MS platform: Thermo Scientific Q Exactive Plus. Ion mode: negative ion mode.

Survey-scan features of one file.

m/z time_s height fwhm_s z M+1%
403.929 40 1.7e5 3 - -
262.930 40 1.6e5 3 1 27
360.941 40 1.5e5 3 - -
540.898 40 1.2e5 3 - -
404.930 40 1.1e5 3 - -
311.970 40 9.4e4 4 - -
405.927 40 8.7e4 3 - -
402.916 40 9.0e5 2 1 25
276.954 40 7.3e5 3 - -
516.897 40 6.2e5 2 - -
131.984 40 5.4e5 3 1 10
115.989 40 5.2e5 3 - -
613.121 40 4.9e5 4 3 55
475.923 40 3.7e5 3 - -
529.086 40 3.5e5 2 1 56
558.909 40 2.3e5 3 - -
518.895 40 2.3e5 2 - -
86.994 40 2.1e5 3 - -
178.978 40 1.9e5 4 - -
491.122 40 1.8e5 3 - -
156.963 40 1.7e5 3 - -
359.945 40 1.6e5 3 - -
454.205 40 1.5e5 5 1 20
559.096 40 1.2e5 3 1 42
630.877 40 1.2e5 2 - -
597.061 40 1.1e5 2 - -
146.961 40 1.1e5 3 - -
598.061 40 1.0e5 2 - -
269.127 41 2.1e5 3 - -
515.762 41 1.6e5 3 3 68
299.136 41 9.0e4 4 - -
260.125 42 8.8e5 2 - -
202.120 42 7.8e5 2 - -
274.141 42 7.7e5 3 - -
233.151 42 4.1e5 3 - -
263.161 42 3.5e5 3 - -
272.125 42 2.0e5 5 - -
185.129 42 1.4e5 4 - -
295.151 42 1.1e5 2 - -
110.072 43 1.9e5 2 - -
718.155 43 1.9e5 2 - -
258.110 43 1.7e5 4 - -
246.999 43 1.2e5 3 - -
215.018 43 8.7e5 2 - -
173.104 43 4.3e5 3 - -
98.956 43 3.5e5 2 - -
180.078 43 3.5e5 4 - -
248.065 43 2.7e5 3 - -
136.088 43 2.4e5 4 - -
241.092 43 2.0e5 5 - -
335.157 43 1.5e5 7 - -
225.086 44 7.8e5 3 - -
363.141 44 2.4e5 7 - -
340.125 44 2.3e5 5 - -
291.120 45 9.2e5 3 - -
242.151 45 7.2e5 2 - -
287.136 45 6.3e5 2 - -
244.167 45 4.3e5 2 - -
304.104 45 4.0e5 6 - -
322.114 45 2.6e5 5 - -
239.101 45 2.2e5 3 - -
251.115 46 7.9e5 3 - -
214.049 46 7.3e5 3 - -
317.147 46 7.1e5 7 - -
178.072 46 4.7e5 5 - -
334.125 46 4.1e5 5 - -
286.103 46 4.0e5 3 - -
241.012 46 2.7e5 4 - -
232.902 47 8.7e5 3 - -
124.007 47 8.2e5 2 - -
154.928 47 6.1e5 4 - -
190.036 47 6.0e5 3 - -
207.021 47 5.9e5 3 - -
175.086 47 5.5e5 2 - -
303.060 47 5.4e5 3 - -
314.098 47 3.8e5 7 - -
359.120 47 3.1e5 5 - -
199.028 47 8.4e5 2 - -
474.146 47 7.9e5 2 - -
258.038 47 6.9e5 3 - -
293.099 47 6.7e5 3 - -
155.002 47 6.2e5 2 - -
87.008 47 5.8e5 5 - -
260.089 47 5.8e5 3 - -
246.110 47 5.6e5 3 - -
441.102 47 5.2e5 2 - -
294.083 47 5.1e5 4 - -
238.083 47 5.0e5 4 - -
162.077 47 4.9e5 3 - -
252.099 47 4.9e5 4 - -
232.094 47 4.6e5 3 - -
198.992 47 4.3e5 2 - -
312.094 47 4.3e5 4 - -
416.108 47 3.6e5 4 - -
146.058 47 3.4e5 4 - -
436.157 47 3.4e5 4 - -
157.062 47 3.2e5 4 - -
189.088 47 2.8e5 9 - -
460.167 47 2.6e5 3 - -
307.115 47 2.0e5 4 - -
349.125 48 8.9e5 6 - -
278.088 48 8.3e5 4 - -
143.035 48 8.1e5 4 - -
332.146 48 7.1e5 4 - -
204.051 48 6.2e5 6 - -
389.130 48 5.6e5 4 - -
239.077 48 5.5e5 7 - -
317.064 48 5.5e5 3 - -
223.046 48 5.4e5 4 - -
264.055 48 4.6e5 4 - -
379.136 48 3.7e5 6 - -
233.030 48 3.2e5 4 - -
431.043 48 3.1e5 5 - -
85.029 48 2.7e5 7 - -
372.081 48 2.4e5 3 - -
140.986 48 2.1e5 3 - -
300.040 49 8.0e5 3 - -
386.130 49 7.5e5 3 - -
265.057 49 6.6e5 5 - -
327.093 49 6.0e5 4 - -
206.013 49 5.7e5 4 - -
288.120 49 4.2e5 5 - -
170.046 49 2.3e5 5 - -
334.077 49 2.1e5 5 - -
192.051 49 2.1e5 5 - -
311.098 50 7.2e5 4 - -
261.073 50 7.0e5 4 - -
357.105 50 6.2e5 6 - -
142.051 50 6.0e5 7 - -
515.125 50 4.8e5 4 - -
359.075 50 3.4e5 4 - -
371.120 50 3.1e5 5 - -
305.099 50 2.8e5 3 - -
299.098 50 2.4e5 8 - -
333.130 50 1.7e5 4 - -
139.051 50 9.5e5 3 - -
174.077 50 9.5e5 4 - -
171.078 50 8.4e5 3 - -
349.162 50 8.0e5 4 - -
217.047 50 8.0e5 6 - -
173.093 50 7.5e5 7 - -
519.157 50 7.5e5 5 - -
234.044 50 7.2e5 4 - -
355.089 50 7.1e5 7 - -
333.095 50 6.9e5 3 - -
309.083 50 6.3e5 5 - -
279.072 50 6.3e5 4 - -
191.056 50 6.1e5 8 - -
365.120 50 5.3e5 4 - -
223.082 50 5.1e5 3 - -
214.083 50 4.9e5 3 - -
253.093 50 4.5e5 4 - -
293.088 50 4.5e5 3 - -
201.052 50 4.3e5 6 - -
215.067 50 4.1e5 6 - -
339.094 50 4.1e5 8 - -
332.110 50 4.1e5 3 - -
297.083 50 4.0e5 7 - -
316.115 50 3.6e5 7 - -
470.152 50 3.2e5 5 - -
295.104 50 3.1e5 5 - -
380.120 50 3.0e5 5 - -
442.156 50 3.0e5 5 - -
173.009 50 3.0e5 3 - -
353.073 50 2.7e5 5 - -
325.114 50 2.7e5 5 - -
414.107 50 2.2e5 5 - -
286.093 50 2.0e5 9 - -
335.146 51 9.5e5 6 - -
185.057 51 9.4e5 3 - -
424.109 51 9.4e5 2 - -
319.115 51 9.4e5 4 - -
263.077 51 9.3e5 3 - -
174.041 51 9.2e5 3 - -
300.049 51 8.8e5 3 - -
405.115 51 8.7e5 2 - -
249.062 51 8.6e5 4 - -
129.019 51 8.4e5 5 - -
406.183 51 7.8e5 2 - -
181.070 51 7.7e5 3 - -
259.130 51 7.5e5 2 - -
180.053 51 7.5e5 2 - -
262.093 51 7.1e5 6 - -
191.002 51 7.1e5 2 - -
289.068 51 7.1e5 4 - -
285.048 51 6.9e5 3 - -
219.051 51 6.5e5 4 - -
291.073 51 6.5e5 4 - -
242.067 51 6.4e5 2 - -
171.041 51 6.4e5 6 - -
377.156 51 6.4e5 2 - -
350.109 51 6.4e5 3 - -
114.056 51 6.3e5 5 - -
230.067 51 6.2e5 6 - -
272.078 51 6.2e5 5 - -
305.051 51 6.1e5 4 - -
197.068 51 6.0e5 5 - -
351.085 51 5.8e5 3 - -
163.025 51 5.6e5 4 - -
277.056 51 5.5e5 3 - -
